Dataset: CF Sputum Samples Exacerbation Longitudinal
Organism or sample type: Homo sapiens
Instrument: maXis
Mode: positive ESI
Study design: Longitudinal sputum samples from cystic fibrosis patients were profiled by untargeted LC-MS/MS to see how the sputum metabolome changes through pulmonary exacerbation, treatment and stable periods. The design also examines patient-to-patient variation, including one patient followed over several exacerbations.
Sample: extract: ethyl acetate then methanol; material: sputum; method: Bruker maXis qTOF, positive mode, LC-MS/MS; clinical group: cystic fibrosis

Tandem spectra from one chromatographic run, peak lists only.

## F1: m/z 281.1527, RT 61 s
[91.0562, 40]
[119.0528, 17]
[134.9466, 16]
[136.0791, 100]
[140.0011, 26]
[154.9369, 16]
[162.0774, 16]
[193.9377, 17]
[200.9380, 16]
[203.9384, 17]
[230.9295, 27]
[233.9121, 17]
[251.9086, 18]
[260.9174, 27]

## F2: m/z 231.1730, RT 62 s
[95.0604, 52]
[101.9521, 60]
[110.0242, 51]
[116.0798, 53]
[141.0273, 54]
[144.0018, 82]
[158.9283, 76]
[160.9140, 50]
[166.9245, 52]
[167.9108, 54]
[178.9220, 64]
[194.9097, 100]
[211.0447, 52]
[212.9205, 72]

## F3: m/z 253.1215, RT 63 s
[99.9872, 15]
[103.0549, 24]
[120.0830, 100]
[121.0836, 18]
[128.0689, 16]
[134.9470, 15]
[167.9159, 23]
[185.9061, 15]
[198.9269, 50]
[200.9301, 23]
[206.9420, 15]
[218.9387, 22]
[234.9485, 27]
[236.9501, 17]

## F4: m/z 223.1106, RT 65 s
[101.9510, 18]
[103.0577, 19]
[105.0446, 12]
[107.0510, 20]
[114.9555, 12]
[116.9329, 14]
[120.0818, 100]
[121.0821, 16]
[122.9500, 14]
[134.9418, 28]
[136.9403, 17]
[147.9112, 12]
[154.9630, 11]
[168.9077, 12]

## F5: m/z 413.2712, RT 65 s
[96.9911, 63]
[129.1039, 100]
[286.1229, 61]
[287.8626, 62]
[293.8839, 63]
[310.9143, 79]
[318.8799, 63]
[332.8542, 61]
[334.8553, 82]
[336.8565, 61]
[352.8810, 78]
[368.8895, 67]
[370.8812, 75]
[388.8545, 80]

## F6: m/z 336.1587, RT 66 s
[111.0767, 53]
[120.0828, 100]
[127.0866, 86]
[175.0433, 62]
[185.1323, 54]
[195.9077, 56]
[197.1045, 53]
[228.1406, 57]
[259.0082, 57]
[264.9739, 56]
[276.8974, 70]
[277.9181, 57]
[278.9014, 90]
[293.8634, 54]

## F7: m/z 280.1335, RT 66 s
[91.0540, 50]
[104.0232, 32]
[110.0718, 73]
[119.0493, 29]
[120.0823, 29]
[129.1034, 41]
[131.0522, 52]
[136.0780, 100]
[152.9516, 35]
[154.0634, 30]
[172.0771, 32]
[200.0710, 71]
[200.9426, 30]
[209.9475, 29]

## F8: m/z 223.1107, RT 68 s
[91.0635, 13]
[103.0574, 29]
[104.0590, 17]
[116.9327, 20]
[120.0811, 100]
[121.0867, 18]
[122.9721, 11]
[130.0699, 11]
[134.9433, 27]
[136.9775, 11]
[148.0807, 11]
[150.9546, 12]
[162.9380, 25]
[176.9813, 15]

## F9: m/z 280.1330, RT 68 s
[91.0561, 69]
[116.0712, 69]
[118.0645, 76]
[120.0756, 44]
[136.0790, 91]
[144.0950, 43]
[152.9491, 60]
[172.0770, 55]
[175.0897, 48]
[200.0739, 100]
[201.9255, 65]
[225.8876, 44]
[231.0809, 42]
[236.0904, 43]

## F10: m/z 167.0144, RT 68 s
[89.9584, 40]
[91.0540, 43]
[103.0330, 35]
[103.0558, 58]
[106.9604, 37]
[109.0120, 36]
[116.9326, 36]
[117.9670, 39]
[120.0824, 100]
[127.0043, 36]
[133.9790, 36]
[134.9401, 39]
[136.9752, 36]
[142.9886, 36]

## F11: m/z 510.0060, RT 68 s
[104.0496, 46]
[330.4006, 52]
[335.1784, 57]
[369.1049, 46]
[370.8822, 100]
[388.8998, 95]
[389.0115, 50]
[406.7071, 47]
[424.9931, 51]
[463.6624, 53]
[476.1906, 52]
[498.4812, 48]
[507.2237, 69]
[507.7886, 66]

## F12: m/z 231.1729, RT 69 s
[97.9925, 100]
[113.0994, 59]
[117.0759, 49]
[118.0868, 60]
[119.9606, 49]
[124.9930, 46]
[129.1025, 46]
[134.9516, 73]
[150.9693, 51]
[156.9699, 48]
[160.9392, 49]
[161.1084, 48]
[200.9528, 71]
[216.9429, 54]

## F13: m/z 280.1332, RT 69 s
[91.0565, 64]
[92.0575, 77]
[107.0449, 70]
[110.0743, 72]
[119.0512, 75]
[130.0651, 73]
[136.0757, 71]
[172.0766, 62]
[175.0865, 68]
[196.8978, 85]
[200.0713, 100]
[230.9327, 96]
[245.8972, 73]
[263.9195, 66]

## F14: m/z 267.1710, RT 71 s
[120.0840, 76]
[129.0663, 49]
[129.1031, 100]
[130.0869, 72]
[134.9411, 60]
[156.1058, 45]
[162.9388, 65]
[166.0913, 90]
[173.1305, 76]
[201.9509, 49]
[216.1386, 78]
[221.9844, 54]
[224.9475, 46]
[243.1016, 50]

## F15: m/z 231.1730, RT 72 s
[97.0323, 42]
[103.0552, 39]
[116.0719, 41]
[131.0955, 39]
[133.9847, 43]
[140.9635, 38]
[142.9838, 43]
[155.0707, 37]
[155.9542, 49]
[166.9297, 38]
[182.9347, 75]
[186.9337, 44]
[203.9185, 46]
[212.9195, 100]

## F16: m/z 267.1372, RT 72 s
[96.0448, 62]
[98.9769, 100]
[130.0865, 94]
[145.9884, 54]
[146.0654, 99]
[151.1259, 52]
[158.1039, 55]
[162.9400, 53]
[166.1053, 62]
[184.9266, 52]
[210.1177, 52]
[221.9310, 60]
[238.9121, 54]
[244.9389, 60]

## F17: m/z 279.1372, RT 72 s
[103.0592, 45]
[107.0523, 51]
[116.0698, 65]
[119.0488, 74]
[120.0870, 52]
[136.0775, 100]
[147.1129, 66]
[152.9535, 93]
[183.9116, 70]
[196.1278, 46]
[212.9203, 72]
[221.9458, 51]
[230.9357, 67]
[236.9571, 48]

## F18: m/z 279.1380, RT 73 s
[116.0699, 50]
[116.9317, 41]
[120.0833, 52]
[129.0460, 28]
[129.1047, 35]
[130.0880, 36]
[134.9456, 38]
[136.0781, 100]
[140.0011, 33]
[170.9660, 34]
[206.1384, 27]
[218.9427, 33]
[221.9221, 28]
[255.9171, 27]

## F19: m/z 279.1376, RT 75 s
[96.0819, 20]
[110.0722, 19]
[116.9321, 33]
[119.0504, 32]
[119.9998, 20]
[120.0815, 36]
[129.1047, 22]
[134.9449, 24]
[136.0782, 100]
[160.0543, 20]
[197.0459, 23]
[212.9253, 21]
[230.9297, 28]
[236.9444, 21]

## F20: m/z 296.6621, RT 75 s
[110.0733, 24]
[129.1024, 100]
[130.0863, 64]
[136.0798, 23]
[140.9233, 28]
[166.0899, 25]
[173.1290, 32]
[197.0626, 23]
[214.9148, 35]
[239.7711, 25]
[246.9364, 26]
[261.9182, 46]
[278.1642, 27]
[279.1570, 24]

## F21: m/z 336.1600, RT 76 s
[120.0825, 100]
[121.0858, 15]
[127.0880, 38]
[133.0635, 28]
[177.1033, 39]
[188.0684, 19]
[231.0325, 15]
[233.8878, 17]
[239.9869, 15]
[279.1352, 18]
[298.8861, 16]
[303.1331, 20]
[312.9126, 17]
[315.0285, 15]

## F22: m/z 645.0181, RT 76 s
[266.1317, 72]
[324.1039, 84]
[421.3291, 96]
[439.2864, 93]
[465.2794, 100]
[466.8304, 93]
[474.8148, 93]
[497.7172, 74]
[509.1169, 72]
[517.7842, 72]
[524.9185, 72]
[537.7816, 72]
[568.8298, 75]
[643.1134, 78]

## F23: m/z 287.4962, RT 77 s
[126.0879, 54]
[129.1059, 92]
[144.0018, 68]
[155.0979, 55]
[157.1077, 83]
[169.9543, 56]
[198.9167, 56]
[221.9281, 100]
[225.0669, 56]
[231.9409, 62]
[244.9576, 60]
[262.9510, 58]
[267.0643, 56]
[282.0474, 57]

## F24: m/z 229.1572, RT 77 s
[110.0690, 25]
[116.0713, 100]
[117.9312, 17]
[123.0559, 15]
[123.0979, 17]
[146.9205, 16]
[173.9314, 17]
[175.9344, 16]
[182.9374, 31]
[186.1220, 16]
[191.9460, 19]
[200.9496, 15]
[202.9440, 17]
[203.9071, 16]

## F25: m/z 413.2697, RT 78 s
[147.1160, 53]
[162.9806, 56]
[233.0819, 100]
[271.0862, 54]
[290.8926, 56]
[292.9043, 67]
[305.1774, 56]
[320.8803, 59]
[352.8770, 85]
[354.8761, 58]
[354.9061, 71]
[370.8851, 87]
[374.8702, 65]
[388.9055, 60]

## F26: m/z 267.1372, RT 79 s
[103.0540, 28]
[120.0808, 100]
[133.9755, 17]
[166.0898, 24]
[182.9400, 15]
[190.9615, 15]
[194.9090, 18]
[200.9324, 25]
[203.9141, 16]
[212.9265, 18]
[218.9349, 16]
[223.9189, 17]
[230.9353, 25]
[253.1230, 16]

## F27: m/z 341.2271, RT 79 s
[110.0706, 100]
[129.1035, 91]
[140.0411, 49]
[182.0394, 56]
[202.9534, 46]
[204.1288, 73]
[235.1496, 85]
[253.1642, 78]
[253.7440, 51]
[259.9475, 57]
[276.1681, 67]
[285.6989, 52]
[323.8818, 56]
[324.1685, 50]

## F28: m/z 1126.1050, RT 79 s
[188.0730, 58]
[189.0770, 17]
[203.0547, 39]
[205.1003, 100]
[206.1046, 30]
[609.4828, 15]
[876.4068, 12]
[922.0179, 33]
[923.0362, 15]
[943.9991, 13]
[944.9966, 14]
[976.9867, 10]
[993.9799, 18]
[1022.2371, 14]

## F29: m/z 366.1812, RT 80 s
[127.0874, 23]
[134.9470, 15]
[146.0221, 16]
[155.0843, 16]
[188.0713, 42]
[221.1046, 100]
[222.1083, 22]
[229.0976, 23]
[249.1012, 91]
[250.1024, 24]
[262.9143, 17]
[290.9130, 15]
[315.8521, 30]
[323.8747, 16]

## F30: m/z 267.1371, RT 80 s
[96.9480, 9]
[120.0821, 100]
[129.1048, 18]
[142.0739, 9]
[152.9565, 14]
[156.0362, 10]
[163.0848, 15]
[207.0337, 9]
[218.9432, 10]
[220.1114, 9]
[232.9361, 14]
[238.9483, 11]
[248.9439, 9]
[255.9648, 10]

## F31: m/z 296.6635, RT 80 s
[116.0691, 49]
[120.0827, 65]
[129.0686, 43]
[129.1040, 81]
[130.0850, 69]
[137.9903, 43]
[147.1129, 69]
[155.0409, 43]
[167.0475, 96]
[211.1126, 54]
[212.1187, 46]
[217.0836, 47]
[225.1326, 65]
[278.1561, 100]

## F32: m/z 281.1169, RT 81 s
[103.0529, 53]
[107.0490, 33]
[112.0508, 34]
[116.0705, 48]
[120.0811, 74]
[129.1018, 53]
[130.0706, 61]
[136.0790, 100]
[146.9422, 38]
[183.9087, 32]
[201.9481, 36]
[217.1306, 33]
[222.9461, 35]
[246.9426, 55]

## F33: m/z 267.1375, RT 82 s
[103.0574, 22]
[113.0783, 15]
[116.9338, 13]
[120.0819, 100]
[120.9304, 15]
[129.1025, 18]
[135.0788, 14]
[142.0667, 21]
[171.0457, 14]
[180.9776, 17]
[181.1035, 18]
[206.9207, 16]
[213.8934, 14]
[230.9354, 29]

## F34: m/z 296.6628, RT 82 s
[115.0523, 65]
[120.0805, 59]
[129.1040, 70]
[130.0874, 36]
[133.0602, 40]
[138.0909, 46]
[139.0922, 29]
[147.1131, 100]
[159.1165, 29]
[201.1259, 38]
[203.9213, 36]
[212.9528, 31]
[253.1212, 37]
[278.1557, 40]

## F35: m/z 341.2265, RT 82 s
[110.0715, 100]
[111.0814, 20]
[130.0821, 20]
[165.9771, 20]
[185.1279, 33]
[210.1523, 22]
[243.8686, 24]
[276.1748, 32]
[285.2114, 24]
[295.0245, 30]
[296.9203, 33]
[303.1435, 21]
[309.1187, 23]
[319.7192, 34]

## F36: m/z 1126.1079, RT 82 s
[117.0596, 6]
[188.0735, 40]
[189.0802, 13]
[202.0641, 6]
[203.0526, 19]
[205.0997, 100]
[206.1017, 14]
[207.1064, 6]
[209.0833, 6]
[797.9822, 8]
[922.0187, 12]
[923.0299, 6]
[943.9976, 7]
[978.4180, 6]

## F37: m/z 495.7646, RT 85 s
[127.0886, 79]
[155.0824, 100]
[252.1374, 47]
[366.8754, 33]
[367.8863, 31]
[376.8766, 34]
[389.3766, 30]
[394.3247, 33]
[413.9068, 33]
[418.3441, 28]
[418.7260, 71]
[419.2342, 33]
[419.7333, 28]
[466.3016, 28]

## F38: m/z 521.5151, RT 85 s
[353.3743, 47]
[363.8474, 38]
[365.0860, 38]
[366.7763, 39]
[395.4874, 64]
[407.8231, 44]
[418.3848, 39]
[442.4975, 58]
[460.9238, 37]
[480.4938, 94]
[498.5013, 100]
[498.6723, 40]
[498.9967, 55]
[508.0051, 39]

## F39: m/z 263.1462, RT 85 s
[130.0676, 35]
[133.9870, 38]
[134.9462, 63]
[138.1353, 34]
[145.9019, 34]
[146.0610, 100]
[166.9117, 34]
[166.9631, 33]
[170.0425, 36]
[188.0746, 38]
[198.9365, 45]
[205.9184, 37]
[219.9402, 34]
[236.9444, 56]

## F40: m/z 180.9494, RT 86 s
[113.9646, 49]
[115.9684, 33]
[116.9333, 100]
[118.9452, 30]
[120.9544, 28]
[126.9385, 26]
[130.9657, 27]
[134.9817, 36]
[150.9180, 35]
[150.9546, 33]
[152.9524, 40]
[156.9699, 28]
[160.9695, 28]
[176.8992, 27]

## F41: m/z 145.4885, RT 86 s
[88.9563, 66]
[98.9546, 41]
[104.9998, 34]
[106.9625, 84]
[110.0117, 35]
[115.9706, 35]
[116.9326, 65]
[117.0592, 71]
[118.0666, 62]
[124.0153, 81]
[124.9745, 56]
[133.9794, 100]
[134.0215, 40]
[142.9829, 45]

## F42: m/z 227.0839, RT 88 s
[110.0739, 56]
[116.0729, 100]
[116.9296, 44]
[120.9516, 34]
[121.9326, 32]
[134.9438, 58]
[138.9670, 34]
[139.0897, 38]
[155.9219, 41]
[176.9878, 52]
[186.8939, 39]
[191.9429, 61]
[196.1195, 38]
[200.9473, 56]

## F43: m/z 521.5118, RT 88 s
[350.9952, 51]
[374.9511, 47]
[381.8576, 52]
[395.4835, 74]
[418.1325, 52]
[422.1792, 45]
[433.5034, 48]
[436.9827, 47]
[443.4842, 55]
[451.4977, 100]
[452.0002, 48]
[483.3439, 47]
[498.4997, 82]
[507.5042, 50]

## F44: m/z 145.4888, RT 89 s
[88.9545, 37]
[97.9584, 54]
[104.0125, 31]
[106.0062, 19]
[106.9645, 20]
[115.9689, 71]
[116.9326, 28]
[122.0205, 21]
[124.0159, 19]
[124.9744, 50]
[133.9788, 54]
[134.9440, 33]
[135.9755, 20]
[142.9863, 100]

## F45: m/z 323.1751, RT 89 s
[109.1022, 39]
[110.0716, 45]
[113.0700, 100]
[120.0839, 53]
[158.9991, 37]
[166.0898, 40]
[178.0499, 42]
[215.1381, 37]
[221.9259, 36]
[234.9055, 37]
[244.0924, 36]
[260.9126, 36]
[299.9295, 40]
[306.1455, 64]

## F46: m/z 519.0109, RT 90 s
[136.0056, 34]
[351.7525, 35]
[359.2647, 34]
[378.8612, 38]
[403.4666, 39]
[415.4712, 47]
[426.8312, 41]
[432.2240, 39]
[442.4929, 36]
[451.4990, 69]
[453.4134, 35]
[479.2485, 36]
[500.7944, 37]
[507.4938, 100]

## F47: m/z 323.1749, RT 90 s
[102.0568, 66]
[120.0836, 98]
[130.0835, 64]
[166.0830, 88]
[169.0940, 58]
[198.9670, 100]
[213.9241, 63]
[231.9348, 57]
[243.1157, 98]
[251.9213, 69]
[258.9032, 58]
[279.1437, 61]
[290.9043, 69]
[296.9316, 65]

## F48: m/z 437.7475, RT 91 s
[127.0911, 100]
[130.0948, 57]
[143.0862, 60]
[155.0837, 53]
[196.0582, 52]
[244.1368, 75]
[252.1804, 56]
[255.0963, 55]
[296.8767, 52]
[308.2655, 54]
[329.9016, 55]
[361.2085, 53]
[380.2291, 64]
[384.8892, 58]

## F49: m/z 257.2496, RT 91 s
[133.9809, 50]
[167.9159, 44]
[188.9810, 44]
[200.9261, 82]
[201.9254, 45]
[204.9172, 71]
[206.0526, 46]
[216.9331, 62]
[218.9361, 77]
[232.9179, 51]
[236.9511, 51]
[241.9393, 51]
[252.9458, 52]
[254.9583, 100]

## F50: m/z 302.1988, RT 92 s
[102.0905, 100]
[123.1190, 62]
[158.9299, 38]
[161.9583, 33]
[163.9424, 35]
[176.1245, 40]
[183.0800, 40]
[193.1044, 37]
[203.1320, 37]
[207.0136, 35]
[214.9163, 62]
[214.9425, 39]
[236.0446, 36]
[275.9641, 35]

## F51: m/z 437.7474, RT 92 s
[127.0885, 100]
[155.0874, 44]
[185.0944, 35]
[209.0085, 33]
[235.1141, 40]
[294.8775, 38]
[300.9057, 37]
[311.2041, 38]
[320.3921, 33]
[328.8867, 34]
[375.0706, 44]
[379.0316, 35]
[380.3540, 36]
[409.3362, 40]

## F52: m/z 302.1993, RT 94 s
[95.0604, 65]
[123.1192, 92]
[140.0058, 58]
[180.9520, 63]
[186.9265, 84]
[204.9333, 80]
[212.9195, 89]
[215.8952, 59]
[215.9299, 59]
[227.8828, 97]
[228.9349, 65]
[248.9413, 60]
[262.9281, 88]
[263.9092, 100]

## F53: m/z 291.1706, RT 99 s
[110.0695, 37]
[120.0842, 46]
[129.1022, 100]
[143.1162, 28]
[147.9669, 28]
[165.0426, 27]
[173.1317, 27]
[187.1443, 33]
[195.0646, 33]
[201.9255, 29]
[244.9318, 39]
[253.9290, 29]
[267.9236, 31]
[268.0409, 29]

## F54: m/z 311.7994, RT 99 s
[105.0589, 39]
[136.0751, 81]
[157.1569, 33]
[235.0428, 33]
[239.0967, 33]
[252.9141, 37]
[255.8820, 61]
[265.0290, 36]
[270.9213, 40]
[276.9129, 66]
[281.8937, 33]
[291.9254, 37]
[294.9232, 100]
[296.9112, 50]

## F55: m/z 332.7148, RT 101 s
[120.0826, 71]
[130.0673, 100]
[168.1197, 65]
[210.9031, 69]
[214.9163, 62]
[226.1060, 69]
[237.7876, 61]
[243.8966, 65]
[251.9118, 74]
[260.9145, 64]
[263.8836, 62]
[273.9083, 71]
[298.0781, 62]
[308.8983, 62]

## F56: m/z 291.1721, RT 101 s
[103.0592, 15]
[129.1037, 100]
[143.1209, 21]
[187.1171, 15]
[187.1443, 15]
[196.0916, 18]
[229.9056, 16]
[230.9206, 16]
[231.9197, 15]
[248.1638, 16]
[250.9273, 15]
[267.9041, 16]
[270.9192, 20]
[273.9149, 17]

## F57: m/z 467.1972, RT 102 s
[284.9459, 25]
[305.8835, 26]
[342.8330, 22]
[350.1307, 19]
[364.8769, 26]
[370.8898, 100]
[377.1973, 25]
[378.3578, 20]
[379.1789, 23]
[382.2894, 20]
[388.9009, 47]
[421.4189, 20]
[458.6807, 63]
[465.2064, 20]

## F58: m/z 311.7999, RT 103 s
[127.0866, 61]
[166.0873, 30]
[222.1030, 31]
[225.9067, 34]
[229.0885, 35]
[268.9181, 31]
[272.0964, 30]
[273.8906, 47]
[276.9077, 61]
[288.1159, 77]
[289.9396, 31]
[294.9221, 100]
[302.1142, 35]
[306.9112, 30]

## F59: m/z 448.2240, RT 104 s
[147.0769, 60]
[244.1316, 90]
[313.8922, 53]
[317.6621, 72]
[323.3556, 57]
[348.4309, 55]
[349.4012, 61]
[357.8666, 100]
[360.8735, 56]
[363.2365, 53]
[380.1871, 55]
[393.1124, 58]
[395.8912, 54]
[406.6910, 57]

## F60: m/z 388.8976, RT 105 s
[129.0646, 33]
[129.1037, 42]
[149.0262, 100]
[159.0814, 47]
[245.9210, 36]
[256.8795, 33]
[276.8906, 47]
[294.9048, 58]
[297.9441, 33]
[308.9112, 33]
[310.9198, 32]
[327.8877, 40]
[328.2193, 37]
[350.8666, 40]

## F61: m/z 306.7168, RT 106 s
[120.0812, 75]
[129.1037, 100]
[203.9241, 51]
[215.1418, 54]
[227.8875, 75]
[240.9220, 55]
[245.8939, 61]
[248.9231, 43]
[255.1758, 43]
[264.9037, 59]
[266.7815, 43]
[268.9116, 46]
[270.1977, 60]
[273.1348, 47]

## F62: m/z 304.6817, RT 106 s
[120.0798, 37]
[129.1034, 100]
[166.0858, 42]
[225.9336, 37]
[229.9116, 37]
[234.1344, 43]
[234.9451, 39]
[235.0541, 49]
[248.0541, 39]
[249.8943, 43]
[252.1835, 38]
[253.1705, 62]
[264.8735, 45]
[264.8994, 58]

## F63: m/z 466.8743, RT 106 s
[324.1326, 45]
[334.8644, 56]
[344.2975, 45]
[350.1605, 60]
[352.8649, 48]
[358.2620, 45]
[370.8863, 100]
[374.3540, 61]
[374.8741, 45]
[389.9012, 65]
[394.1706, 45]
[401.7934, 52]
[451.1870, 48]
[460.1935, 50]

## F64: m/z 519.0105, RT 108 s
[215.1351, 33]
[349.8217, 44]
[389.8520, 36]
[395.1986, 55]
[404.4986, 47]
[424.4845, 55]
[434.1335, 42]
[436.9578, 34]
[460.2874, 34]
[481.0059, 38]
[498.5013, 100]
[499.0056, 47]
[507.5103, 36]
[507.5779, 39]

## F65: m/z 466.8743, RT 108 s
[299.0891, 37]
[352.2118, 41]
[352.8737, 100]
[362.3684, 36]
[370.8861, 68]
[371.8836, 50]
[372.8828, 43]
[388.8964, 90]
[389.8928, 44]
[394.3524, 42]
[407.8307, 40]
[428.8626, 39]
[436.7207, 38]
[445.6789, 39]

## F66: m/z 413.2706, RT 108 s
[131.9651, 61]
[134.0653, 66]
[205.9127, 64]
[294.9108, 88]
[297.2334, 70]
[306.1690, 65]
[310.2604, 65]
[310.9182, 74]
[314.8639, 74]
[331.2260, 100]
[352.8658, 65]
[354.8873, 69]
[370.8825, 70]
[384.3701, 65]

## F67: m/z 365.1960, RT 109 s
[110.0701, 55]
[128.1084, 94]
[129.1024, 88]
[131.0431, 74]
[182.1334, 70]
[184.9455, 56]
[188.0957, 100]
[244.1640, 57]
[270.8864, 57]
[278.9100, 59]
[281.1824, 79]
[301.9077, 58]
[305.8665, 77]
[344.3713, 56]

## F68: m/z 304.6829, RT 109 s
[126.0477, 46]
[136.0764, 51]
[152.0578, 43]
[213.9225, 78]
[228.8888, 63]
[233.9030, 43]
[239.1244, 45]
[253.1713, 51]
[263.0951, 45]
[263.9179, 100]
[267.1327, 44]
[282.9405, 75]
[285.1601, 44]
[295.1476, 45]

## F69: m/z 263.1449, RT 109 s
[100.0290, 53]
[106.0239, 41]
[110.0701, 75]
[134.9393, 59]
[135.9430, 43]
[148.9295, 42]
[160.9241, 42]
[180.0284, 50]
[192.9578, 44]
[198.9317, 100]
[200.9276, 68]
[222.9551, 45]
[239.9437, 42]
[251.1448, 42]

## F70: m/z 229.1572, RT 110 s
[116.0718, 100]
[118.9491, 47]
[122.9500, 53]
[122.9699, 46]
[164.9275, 46]
[170.9338, 47]
[170.9962, 48]
[176.9575, 48]
[182.9335, 48]
[194.9534, 47]
[199.0428, 53]
[200.9510, 49]
[212.9238, 80]
[213.9400, 65]

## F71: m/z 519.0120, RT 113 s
[141.0746, 65]
[329.2585, 66]
[358.9479, 66]
[383.9995, 76]
[385.3891, 77]
[401.8652, 69]
[409.8195, 80]
[439.1654, 65]
[452.7059, 65]
[457.4865, 84]
[482.1764, 70]
[498.4874, 100]
[507.5067, 85]
[517.2863, 92]

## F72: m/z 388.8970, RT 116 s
[132.1046, 68]
[149.0259, 100]
[157.1295, 42]
[159.0789, 42]
[257.1539, 50]
[289.9464, 49]
[294.8994, 81]
[299.9054, 43]
[312.9172, 77]
[334.3555, 43]
[334.8663, 78]
[337.8931, 80]
[357.8704, 46]
[372.8871, 45]

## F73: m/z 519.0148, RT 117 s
[173.0898, 63]
[203.0668, 90]
[360.8773, 58]
[364.1891, 74]
[376.1737, 58]
[382.2232, 58]
[399.1847, 62]
[419.9250, 58]
[440.9021, 60]
[441.1027, 65]
[446.8477, 75]
[449.8776, 62]
[451.5049, 100]
[498.4995, 78]

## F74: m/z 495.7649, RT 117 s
[127.0910, 100]
[213.9633, 45]
[252.1416, 88]
[267.1164, 50]
[294.1711, 47]
[353.7672, 43]
[394.8940, 43]
[397.9649, 47]
[414.6562, 46]
[414.8224, 43]
[419.2382, 67]
[425.7237, 45]
[451.1575, 43]
[469.7848, 43]

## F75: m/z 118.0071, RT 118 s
[97.9894, 73]
[102.0475, 13]
[103.0592, 100]
[110.9761, 81]
[113.9604, 95]
[115.9641, 70]
[116.0026, 94]

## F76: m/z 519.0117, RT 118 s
[217.0895, 50]
[367.8710, 53]
[380.8277, 50]
[391.0671, 56]
[395.4838, 68]
[404.4906, 53]
[406.1334, 53]
[417.9982, 57]
[440.8311, 55]
[442.5060, 100]
[475.2443, 53]
[489.4800, 53]
[507.4996, 55]
[517.2799, 87]

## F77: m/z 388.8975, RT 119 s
[102.0575, 66]
[130.0880, 88]
[132.1035, 83]
[167.0340, 72]
[213.0919, 84]
[259.0951, 74]
[262.9208, 80]
[271.8667, 67]
[291.0386, 66]
[293.8702, 76]
[312.9209, 70]
[320.8846, 90]
[330.8838, 78]
[370.8965, 100]

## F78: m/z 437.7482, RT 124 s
[127.0883, 58]
[155.0821, 100]
[156.0853, 45]
[215.1443, 28]
[244.1366, 28]
[276.1691, 26]
[294.9163, 22]
[312.1774, 20]
[312.6787, 20]
[327.8120, 20]
[341.8940, 28]
[360.6985, 20]
[404.7468, 20]
[412.0060, 20]

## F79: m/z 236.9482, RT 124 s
[122.0733, 36]
[130.0880, 33]
[132.8996, 40]
[134.9458, 64]
[143.9517, 37]
[156.9798, 32]
[162.9349, 33]
[177.9251, 32]
[196.9565, 36]
[198.9243, 37]
[200.9293, 78]
[218.9405, 75]
[234.9547, 73]
[236.9484, 100]

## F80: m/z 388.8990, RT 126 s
[149.0251, 100]
[186.0823, 40]
[195.0825, 47]
[231.0974, 50]
[241.0864, 85]
[243.1352, 42]
[253.8804, 36]
[291.9218, 35]
[299.9019, 35]
[312.9086, 47]
[328.8831, 46]
[340.3539, 35]
[352.8692, 37]
[352.8750, 35]

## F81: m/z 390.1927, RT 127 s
[149.0238, 100]
[213.0936, 54]
[231.1013, 55]
[259.0931, 40]
[261.0107, 33]
[279.0739, 35]
[279.1205, 32]
[306.8589, 45]
[352.8769, 64]
[354.1773, 34]
[355.1856, 39]
[357.2043, 36]
[368.7189, 33]
[370.8900, 53]

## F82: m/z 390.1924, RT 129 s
[121.0464, 38]
[149.0257, 100]
[168.0664, 48]
[180.0365, 37]
[247.0521, 40]
[265.1165, 40]
[276.8980, 43]
[284.0832, 40]
[308.1502, 40]
[316.8524, 41]
[327.8943, 39]
[329.9056, 39]
[370.8988, 41]
[374.8587, 37]

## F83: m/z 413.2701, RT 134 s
[249.0801, 57]
[270.1630, 50]
[297.9029, 56]
[299.1181, 54]
[313.9415, 54]
[334.8680, 55]
[341.2466, 52]
[350.8720, 96]
[352.8683, 76]
[359.8799, 52]
[362.3835, 54]
[370.8879, 100]
[392.8836, 52]
[407.1326, 64]

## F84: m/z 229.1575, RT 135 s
[116.0804, 49]
[122.9510, 67]
[138.9364, 39]
[140.9621, 52]
[144.8988, 41]
[158.9708, 67]
[164.9684, 40]
[175.9898, 38]
[176.9866, 42]
[182.9374, 40]
[183.9104, 44]
[191.9418, 44]
[209.9504, 41]
[212.9234, 100]

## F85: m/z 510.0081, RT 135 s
[129.1002, 61]
[178.0446, 55]
[279.1334, 100]
[300.1950, 55]
[319.9754, 53]
[324.0610, 56]
[339.1039, 53]
[344.9736, 54]
[389.4002, 72]
[402.7155, 59]
[413.1258, 63]
[445.1371, 61]
[468.7760, 56]
[497.7883, 67]

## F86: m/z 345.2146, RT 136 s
[129.1030, 84]
[136.0765, 100]
[144.0663, 34]
[187.1479, 73]
[215.1468, 32]
[240.0843, 35]
[246.8957, 33]
[269.9308, 32]
[277.9646, 33]
[285.8873, 32]
[290.1429, 38]
[290.8983, 48]
[291.9390, 33]
[338.9345, 32]

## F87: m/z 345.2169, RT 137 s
[117.9982, 32]
[130.0858, 44]
[133.0648, 38]
[136.0787, 63]
[139.1405, 32]
[187.1463, 100]
[202.0612, 41]
[212.1622, 34]
[226.0533, 33]
[230.9236, 35]
[280.8955, 39]
[282.0842, 40]
[293.8770, 31]
[314.9120, 31]

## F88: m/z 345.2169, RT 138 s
[101.0689, 41]
[118.0890, 41]
[136.0789, 42]
[187.1456, 55]
[188.1503, 63]
[194.9618, 41]
[230.9297, 100]
[248.1644, 72]
[254.9152, 40]
[257.8980, 46]
[275.8914, 41]
[290.9096, 46]
[299.8985, 40]
[300.1157, 42]

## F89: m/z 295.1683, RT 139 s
[100.0490, 22]
[102.0555, 37]
[112.0437, 31]
[116.9283, 22]
[120.0815, 100]
[123.0468, 28]
[130.1017, 23]
[131.0522, 23]
[131.0819, 23]
[135.9430, 25]
[136.0764, 56]
[173.1003, 22]
[202.0528, 23]
[260.9196, 39]

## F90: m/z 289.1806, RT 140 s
[107.0510, 50]
[110.0722, 38]
[120.0810, 100]
[121.0836, 42]
[148.1243, 40]
[202.9108, 42]
[205.9156, 45]
[229.9327, 48]
[231.9258, 38]
[256.9050, 63]
[260.2043, 55]
[266.9018, 37]
[271.1780, 57]
[279.0939, 42]

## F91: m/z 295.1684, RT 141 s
[99.0521, 24]
[119.0508, 53]
[120.0843, 44]
[136.0751, 100]
[137.0742, 28]
[145.0018, 24]
[206.8762, 26]
[233.9176, 28]
[242.9061, 28]
[261.9201, 24]
[270.9257, 34]
[274.9105, 24]
[277.0794, 26]
[278.9031, 26]
